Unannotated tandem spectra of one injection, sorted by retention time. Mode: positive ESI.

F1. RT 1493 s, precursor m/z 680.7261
680.7356, 1000
662.8064, 201
661.7840, 130
644.8335, 21
663.7368, 19
399.4560, 15
643.8326, 13
280.2488, 12
281.2517, 10
263.2310, 10
398.4493, 10
368.4296, 10

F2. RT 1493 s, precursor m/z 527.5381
303.2084, 1000
317.2408, 307
509.6152, 126
285.2257, 111
508.9388, 103
299.2569, 80
269.2886, 68
471.2663, 62
283.2075, 55

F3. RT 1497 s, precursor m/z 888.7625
871.7365, 1000
870.7767, 828
853.7957, 218
610.3653, 189
609.3318, 115
592.5945, 97
589.5995, 92
593.5881, 89
852.8861, 85
591.5245, 84
595.6219, 77
573.5212, 45
588.4482, 42

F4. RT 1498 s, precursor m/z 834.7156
816.8736, 1000
817.7947, 238
563.5615, 179
547.5616, 86
799.8270, 81
569.5305, 55
798.8546, 52
545.5300, 44

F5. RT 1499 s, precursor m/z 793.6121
775.7887, 1000
761.6935, 251
355.2520, 143
743.7896, 117
197.0352, 111
729.6473, 71
527.4253, 70
669.6848, 65
609.6012, 64
776.6528, 61
757.8005, 56
643.5761, 55
683.6240, 46
737.7492, 46

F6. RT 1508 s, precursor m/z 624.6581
624.6638, 1000
606.6153, 256
356.3880, 219
300.3253, 218
284.2943, 65
340.3565, 37
266.2837, 32
312.3252, 21
97.1007, 18
368.3874, 17
588.6026, 13
302.3047, 13
111.1164, 11
328.3565, 11

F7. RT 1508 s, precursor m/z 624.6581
606.6675, 1000
356.3905, 271
300.3195, 215

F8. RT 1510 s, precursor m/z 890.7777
872.9255, 1000
873.8058, 687
855.8695, 310
890.7795, 287
597.5302, 238
596.5213, 188
595.4956, 100
872.2625, 93
612.1783, 82
854.9875, 81
599.4717, 69
598.5363, 68
594.6348, 54
573.4851, 53

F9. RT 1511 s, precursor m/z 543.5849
319.3385, 1000
543.5927, 830
165.1096, 594
125.0832, 590
263.2018, 580
347.3523, 537
179.0912, 473
139.1581, 401
151.1732, 396
333.3847, 376
525.4966, 366
277.2855, 312
137.0574, 305
123.1581, 291

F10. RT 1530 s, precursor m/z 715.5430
696.7027, 1000
697.6870, 889
529.5057, 103
227.0596, 89
678.6608, 85
591.4293, 74
541.5248, 71
679.7681, 68
659.5974, 62
698.5800, 57
225.0477, 56
633.4809, 56
565.4167, 55
187.0164, 52

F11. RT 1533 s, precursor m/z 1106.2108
553.6100, 1000
554.6132, 513
552.6068, 502
296.3300, 45
297.3340, 41

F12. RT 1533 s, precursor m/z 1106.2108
553.6670, 1000
552.7742, 588
554.5912, 537

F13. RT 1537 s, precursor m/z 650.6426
340.3565, 1000
650.6357, 714
323.3302, 443
295.2989, 430
632.6320, 183
284.2943, 97
322.3459, 86
266.2837, 64
384.3829, 43
300.2889, 43

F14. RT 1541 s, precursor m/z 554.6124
535.8066, 1000
536.7566, 116

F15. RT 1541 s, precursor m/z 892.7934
875.7426, 1000
874.8067, 403
597.5598, 257
599.5383, 216
596.5551, 209
598.5406, 167
595.4984, 126
857.8109, 96
600.5353, 74
601.5615, 59
594.5440, 57
857.0189, 55

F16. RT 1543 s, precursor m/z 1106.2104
553.6094, 1000
552.6061, 500
554.6125, 478
296.3302, 46

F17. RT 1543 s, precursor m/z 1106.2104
553.6749, 1000
554.6345, 541
552.6628, 514

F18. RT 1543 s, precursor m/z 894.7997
876.8479, 1000
877.8144, 828
617.5563, 270
598.5652, 177
849.8231, 155
599.5647, 144
859.9049, 141
597.5360, 134
858.8174, 115
596.5676, 78
862.8239, 60
549.6197, 59
575.6710, 56
836.9166, 52

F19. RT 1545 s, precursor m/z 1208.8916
1191.0393, 1000
835.7991, 454
664.6140, 155
1173.0665, 146
1190.2885, 115
853.7693, 107
1191.9260, 71
644.5823, 53
780.6372, 53
1176.7773, 52
1180.9614, 45
655.4504, 43

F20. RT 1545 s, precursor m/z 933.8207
915.9165, 1000
915.1588, 313
655.2802, 286
875.7997, 275
916.8159, 186
654.2703, 176
897.8275, 142
901.8707, 94
898.9484, 91
857.9753, 75
653.4011, 58
846.8484, 56
631.7158, 52
899.9021, 50

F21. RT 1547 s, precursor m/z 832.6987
814.7975, 1000
815.7301, 107
397.3859, 68
796.9184, 50
272.2061, 44
576.5654, 44

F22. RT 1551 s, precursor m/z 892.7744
875.7769, 1000
597.5231, 390
596.5182, 298
875.0463, 248
595.5046, 142
599.5479, 116
598.5266, 102
857.7518, 73
594.4920, 56
874.2570, 51

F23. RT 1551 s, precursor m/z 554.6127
554.6131, 1000
297.3339, 180
296.3305, 119
535.5996, 90
536.6034, 51
298.3369, 41
301.3285, 20
300.3253, 12

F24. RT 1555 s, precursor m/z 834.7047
816.8144, 1000
802.8919, 44

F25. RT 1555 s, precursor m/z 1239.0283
181.1583, 1000
163.1472, 338
213.1844, 335
199.1687, 261
827.1548, 84
408.1370, 76
960.5222, 68
1237.2074, 67
384.9453, 66
936.0861, 65
662.2587, 65
270.8918, 64
894.2230, 64
558.4683, 61

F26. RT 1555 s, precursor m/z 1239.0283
1221.0586, 1000
793.7564, 184
411.3567, 179
379.2943, 166
1222.0883, 148
1023.6879, 143
1202.9479, 136
397.3891, 98
807.8836, 80
810.9440, 77
577.4493, 67
609.6380, 66
608.8290, 51
1005.8566, 49

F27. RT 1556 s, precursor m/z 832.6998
242.2475, 1000
814.8042, 940
272.2581, 361
184.0722, 347
554.2795, 322
296.3307, 291
553.2750, 289
288.2518, 224
796.7989, 190
165.0923, 171
700.6635, 140
269.3351, 134
394.4725, 131
778.9083, 128

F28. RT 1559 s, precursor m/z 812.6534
535.2712, 1000
534.3973, 149
536.0085, 41

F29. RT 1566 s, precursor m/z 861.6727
843.8819, 1000
829.7428, 169
843.1520, 160
811.7203, 87
825.8204, 81
355.1761, 75
595.4429, 66
797.7164, 56
197.0232, 55
815.8873, 43
844.7246, 41
583.6681, 41

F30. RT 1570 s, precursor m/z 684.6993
666.6974, 1000
648.7401, 106
553.6721, 45

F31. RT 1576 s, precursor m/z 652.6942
634.7706, 1000
396.4457, 379
424.4813, 362
410.4685, 326
324.3748, 291
438.4957, 243
323.3719, 212
296.3248, 195
295.3602, 150
635.7507, 111
298.2799, 72
325.3784, 56

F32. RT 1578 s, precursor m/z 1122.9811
1104.9830, 1000
1087.1661, 150
1087.9282, 132
1076.9965, 80
1105.9749, 66
1090.8983, 56
825.7955, 53
596.5859, 53
857.7268, 50
840.9394, 47
867.0015, 46
1093.2086, 46
393.4554, 41
658.9086, 40

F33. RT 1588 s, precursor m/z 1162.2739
581.6411, 1000
582.6439, 485
580.6378, 484

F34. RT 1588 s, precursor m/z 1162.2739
581.7007, 1000
580.7426, 473
582.6503, 443

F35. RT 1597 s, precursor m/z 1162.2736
581.6412, 1000
580.6382, 537
582.6442, 515

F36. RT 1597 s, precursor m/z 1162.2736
581.7272, 1000
582.7029, 561
580.7833, 548

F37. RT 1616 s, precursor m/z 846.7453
575.5720, 1000
829.8426, 933
574.5858, 785
548.5634, 396
549.5795, 386
828.8727, 310
573.5767, 220
547.5530, 149
811.8658, 107
580.4916, 62
577.5627, 41

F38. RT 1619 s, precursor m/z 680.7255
324.3751, 1000
323.3629, 872
662.7971, 740
356.4221, 355
424.4894, 319
438.5092, 281
357.4331, 187
663.8273, 173
325.3687, 165
452.5282, 90
662.0619, 66
644.8255, 48

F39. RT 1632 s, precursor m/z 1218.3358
609.6716, 1000
610.6750, 508
608.6688, 503

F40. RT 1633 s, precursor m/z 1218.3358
609.7397, 1000
610.7124, 489
608.7539, 474

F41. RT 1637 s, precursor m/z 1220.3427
610.6754, 1000
611.6788, 681
609.6721, 653
608.6696, 171
612.6826, 165

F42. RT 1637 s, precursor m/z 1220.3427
610.7421, 1000
611.7303, 705
609.7856, 674
612.7437, 169
608.8205, 161

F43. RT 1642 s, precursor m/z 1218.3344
609.6718, 1000
608.6689, 500
610.6750, 495

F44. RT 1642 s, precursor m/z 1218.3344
609.7169, 1000
608.7531, 531
610.6857, 465

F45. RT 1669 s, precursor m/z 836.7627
549.5228, 1000
551.5673, 722
563.5719, 695
565.5496, 630
577.5487, 547
819.8011, 168
535.5330, 162
818.8077, 147
537.5583, 126
579.5684, 122
550.6248, 105
564.5549, 102
562.6442, 87
578.5176, 58

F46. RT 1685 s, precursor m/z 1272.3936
637.7031, 1000
636.7001, 502
638.7069, 497

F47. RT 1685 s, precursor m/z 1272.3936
637.7442, 1000
636.7975, 501
638.7024, 490

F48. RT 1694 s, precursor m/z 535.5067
279.2643, 1000
467.2898, 813
517.4462, 549
281.2111, 394
261.2392, 350
135.0959, 286
293.1465, 261
297.2428, 214
225.1157, 204
263.2541, 189
149.1363, 163
299.3192, 154
123.1231, 149
121.1440, 147

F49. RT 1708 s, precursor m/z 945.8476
927.8408, 1000
928.8931, 371
855.7533, 158
909.9149, 156
887.8486, 150
927.0615, 134
913.8029, 119
907.0384, 106
674.7832, 81
858.8569, 80
689.7647, 76
673.6091, 68
675.7043, 57
703.7704, 56

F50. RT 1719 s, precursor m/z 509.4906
283.2159, 1000
267.2602, 989
211.1799, 591
249.2215, 471
127.1141, 415
141.0597, 355
155.1560, 305
99.1195, 276
123.0653, 275
137.0836, 255
441.3426, 244
183.1116, 221
491.4382, 209
169.1829, 207

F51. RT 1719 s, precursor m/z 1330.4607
665.8151, 1000
664.8900, 705
666.7682, 338

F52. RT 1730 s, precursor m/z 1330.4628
665.7348, 1000
666.7386, 516
664.7321, 514

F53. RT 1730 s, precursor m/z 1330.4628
665.8116, 1000
664.8202, 523
666.7936, 455
1312.1989, 57

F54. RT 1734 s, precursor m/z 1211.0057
1194.1469, 1000
1176.6469, 80
783.8870, 68
1195.0710, 63
1193.3192, 59
593.4235, 52
1152.7360, 48
1180.2677, 47
916.8774, 46
761.1186, 45

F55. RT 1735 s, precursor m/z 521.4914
279.2169, 1000
261.2795, 490
225.1660, 413
295.2838, 321
293.3454, 232
237.2526, 183
265.2354, 181
503.3680, 179
135.1018, 157
137.1416, 144
267.3004, 130
163.1420, 125
123.1368, 125
283.2560, 116

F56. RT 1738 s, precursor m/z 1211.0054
1193.0734, 1000
1175.1273, 234
782.8209, 220
1176.0447, 172
1167.1642, 153
1194.1934, 139
1169.2722, 138
1177.0981, 119
814.8209, 115
1179.3279, 106
1153.5371, 96
1142.6295, 89
1150.9889, 82
793.7708, 76

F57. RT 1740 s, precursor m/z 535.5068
467.3576, 1000
517.5262, 351
293.2806, 214
279.2456, 200
265.1803, 194
411.2516, 169
341.2576, 140
309.3184, 137
261.2544, 119
399.2541, 115
267.2163, 115
163.1308, 102
225.2395, 98
149.1023, 94

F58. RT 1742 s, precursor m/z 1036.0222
1018.0776, 1000
962.1005, 407
525.5717, 179
511.5016, 169
944.0969, 140
599.5524, 125
475.4881, 125
585.6129, 120
507.6621, 109
493.5228, 107
581.6025, 92
617.5932, 91
489.5448, 87
567.5362, 67

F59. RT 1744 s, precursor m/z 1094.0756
1094.0752, 1000
1075.9694, 435
1058.1129, 70
1077.0118, 54
837.9269, 45
1078.5488, 28
1062.0686, 25
1051.8737, 23
809.8795, 20
827.9044, 19
1050.1152, 18

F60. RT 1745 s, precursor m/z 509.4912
283.2232, 1000
491.3018, 250
267.2096, 184
211.1770, 170
249.2989, 112
441.2134, 112
123.1113, 106
141.1728, 105
111.1386, 97
127.1054, 84
243.2655, 72
225.2477, 70
473.4017, 63
113.0913, 61

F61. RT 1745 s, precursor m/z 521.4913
279.3029, 1000
503.5155, 675
267.2534, 661
295.2705, 540
293.2577, 436
265.2573, 350
123.1100, 340
237.1810, 329
261.2011, 257
283.2457, 256
137.0950, 212
155.1570, 205
121.1452, 178
177.1384, 174

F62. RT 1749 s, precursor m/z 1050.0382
1032.0195, 1000
976.0105, 519
525.4963, 277
599.5831, 191
507.5764, 156
489.4991, 143
957.9798, 133
581.5891, 128
617.5441, 106
543.5372, 101
1032.7146, 52
539.6205, 45
471.5261, 42
1014.0568, 40

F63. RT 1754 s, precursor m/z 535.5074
467.2885, 1000
265.2461, 528
293.2921, 522
517.5362, 520
279.2278, 508
261.1725, 308
296.3468, 225
121.0662, 196
135.0652, 186
225.2141, 185
151.1703, 174
149.1136, 170
297.2914, 169
411.2802, 144

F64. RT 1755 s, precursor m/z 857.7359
165.0907, 1000
441.3720, 571
179.1064, 428
175.0751, 262
443.3875, 177
177.0907, 141
151.0751, 133
591.4395, 114
189.0906, 85
219.1375, 77
205.1219, 68
191.1065, 50
203.1062, 47
217.1219, 45

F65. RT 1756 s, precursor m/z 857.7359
441.4207, 1000
591.4694, 815
443.4109, 193
839.8619, 120
593.5356, 90

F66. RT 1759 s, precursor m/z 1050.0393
1032.1252, 1000
976.2005, 366
525.5374, 223
599.6373, 190
958.1347, 174
507.5518, 171
489.5449, 142
581.6328, 82
617.6733, 82
543.5197, 67
539.4942, 54
1031.1853, 53
1033.1223, 51
595.5678, 50

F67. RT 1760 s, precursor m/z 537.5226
267.2862, 1000
311.3122, 995
519.4459, 781
211.2291, 736
141.1346, 524
520.3090, 519
281.2817, 444
155.1073, 442
137.0852, 440
123.1092, 312
151.1061, 269
239.2171, 266
127.0243, 265
169.1150, 259

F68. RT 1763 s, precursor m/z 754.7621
754.7547, 1000
737.6739, 331
736.5945, 169
525.5677, 44
637.7396, 43
726.8920, 27
526.6390, 24
500.5312, 22
609.8184, 19
524.6082, 16
516.4946, 14

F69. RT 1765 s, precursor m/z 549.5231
481.3166, 1000
279.2139, 590
549.5230, 479
531.4176, 420
261.2941, 226
413.2554, 144
149.0389, 132
163.1126, 132
123.1509, 124
311.2831, 110
425.3099, 107
293.2812, 93
341.1934, 92
225.2357, 89

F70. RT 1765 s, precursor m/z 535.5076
467.2791, 1000
517.3728, 431
279.1975, 367
261.2384, 204
293.2752, 132
225.1512, 123
309.2336, 120
399.4204, 113
239.2466, 111
265.2508, 109
251.2192, 108
135.1501, 95
411.3022, 88
285.2760, 82

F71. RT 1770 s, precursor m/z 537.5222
281.0877, 1000
519.4302, 986
520.3790, 845
267.2287, 790
469.3725, 597
311.2805, 521
225.1805, 423
211.2109, 342
169.1002, 324
509.4341, 292
123.1443, 289
297.2413, 287
127.1192, 278
141.1786, 259

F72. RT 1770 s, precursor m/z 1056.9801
1056.9663, 1000
1038.9440, 359
1039.8749, 90
1021.0765, 37
1022.0378, 33
1011.0736, 27
594.5660, 26
673.7960, 23
997.0458, 22
663.7632, 20
1028.1816, 18
1028.9127, 18
1020.0958, 16
690.8662, 16

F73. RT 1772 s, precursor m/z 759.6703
701.7012, 1000
683.6796, 426
665.6980, 312
741.7562, 42

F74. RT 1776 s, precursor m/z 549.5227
481.3529, 1000
279.2406, 651
531.3565, 459
261.2343, 226
225.2244, 217
323.3721, 156
239.2535, 138
265.2368, 130
341.2582, 129
413.3160, 126
293.2217, 114
237.1953, 100
532.3668, 99
321.2942, 96

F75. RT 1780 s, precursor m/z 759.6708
701.6119, 1000
683.6521, 427
665.6491, 308

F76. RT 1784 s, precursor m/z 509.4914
267.1976, 1000
283.2348, 768
249.1726, 487
211.1075, 426
111.0735, 329
491.3549, 311
137.1033, 292
141.1028, 261
125.1059, 222
113.1254, 213
99.1152, 205
441.3193, 199
109.0580, 176
169.1225, 172

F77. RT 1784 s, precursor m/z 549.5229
481.2556, 1000
531.4234, 422
279.2098, 407
265.2649, 226
293.2776, 186
425.3082, 138
323.2857, 134
261.2189, 122
267.1876, 121
123.0141, 120
239.2440, 106
532.4832, 97
357.2519, 90
275.2072, 89

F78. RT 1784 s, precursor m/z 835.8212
817.7065, 1000
818.7138, 392
799.7608, 120
579.6827, 91
749.0728, 74
803.8053, 65
549.5573, 60
789.9140, 58
807.8478, 58
551.5502, 53
561.6375, 49
496.4705, 48
536.6609, 46
807.1407, 46

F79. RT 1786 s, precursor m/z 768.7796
751.7743, 1000
750.7670, 305
637.7327, 99
710.5428, 60

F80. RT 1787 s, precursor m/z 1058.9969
1041.0262, 1000
1041.9697, 691
1022.9236, 150
1042.8920, 122
1039.8724, 98
891.9286, 97
327.3956, 90
1017.0864, 83
1023.8964, 75
648.8015, 69
1044.9473, 69
774.9471, 68
878.9838, 64
1001.0131, 63

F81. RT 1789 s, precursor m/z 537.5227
311.2419, 1000
519.3502, 544
267.2971, 255
520.2559, 251
211.1246, 227
469.3047, 133
281.2047, 133
127.1442, 107
179.0650, 102
271.2108, 99
141.1173, 95
504.1203, 91
123.1100, 80
309.2627, 79

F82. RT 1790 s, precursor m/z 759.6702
701.6486, 1000
683.6653, 419
665.6588, 313

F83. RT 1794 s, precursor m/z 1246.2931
669.6400, 1000
1228.2703, 763
615.6016, 78
651.6917, 73
633.7177, 44

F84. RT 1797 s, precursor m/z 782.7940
528.5904, 1000
764.6750, 577
542.4720, 486
665.7692, 471
726.6596, 372
290.2359, 345
754.8613, 293
765.7061, 245
556.5774, 214
514.5636, 108
276.2264, 99
540.5500, 83
500.5849, 76
264.3132, 74

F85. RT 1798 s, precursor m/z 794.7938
602.7042, 1000
635.5053, 820
438.3131, 792
435.6706, 785
127.0965, 752
363.4040, 730
380.2546, 681
268.7834, 678

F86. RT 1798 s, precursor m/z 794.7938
776.8653, 1000
777.8408, 481
776.2452, 277
735.3865, 162
535.8071, 139
538.5884, 111
521.6392, 109
540.6019, 108
766.6429, 97
767.5912, 89
593.6819, 88
526.5882, 84
763.5680, 78
768.9078, 78

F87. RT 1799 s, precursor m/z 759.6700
701.6853, 1000
683.6798, 436
665.6763, 303

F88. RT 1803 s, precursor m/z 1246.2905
1228.3615, 1000
669.7723, 772
1246.2986, 491
668.8275, 115
1210.2524, 95
651.8358, 92
615.7408, 71
670.7811, 53
633.8109, 48
1229.2976, 45

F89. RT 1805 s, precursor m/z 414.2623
396.2673, 1000
397.2651, 624
395.3343, 496
216.0588, 174
109.1285, 66
297.2102, 45
97.0970, 42
255.2463, 40

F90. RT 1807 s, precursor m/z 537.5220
311.3029, 1000
267.2014, 972
519.3497, 881
520.2923, 614
249.2789, 566
211.1655, 479
469.3774, 322
169.1557, 307
154.8924, 235
283.2440, 232
137.0872, 225
99.0531, 216
504.2477, 210
521.1550, 177

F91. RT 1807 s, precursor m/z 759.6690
701.7077, 1000
683.7187, 441
665.7205, 316

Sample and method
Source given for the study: soil microbial community
Mass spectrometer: LTQ Orbitrap Velos Pro
Method: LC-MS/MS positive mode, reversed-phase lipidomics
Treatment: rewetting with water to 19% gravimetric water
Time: 30 min after wet-up
Material: arid grassland soil
Study: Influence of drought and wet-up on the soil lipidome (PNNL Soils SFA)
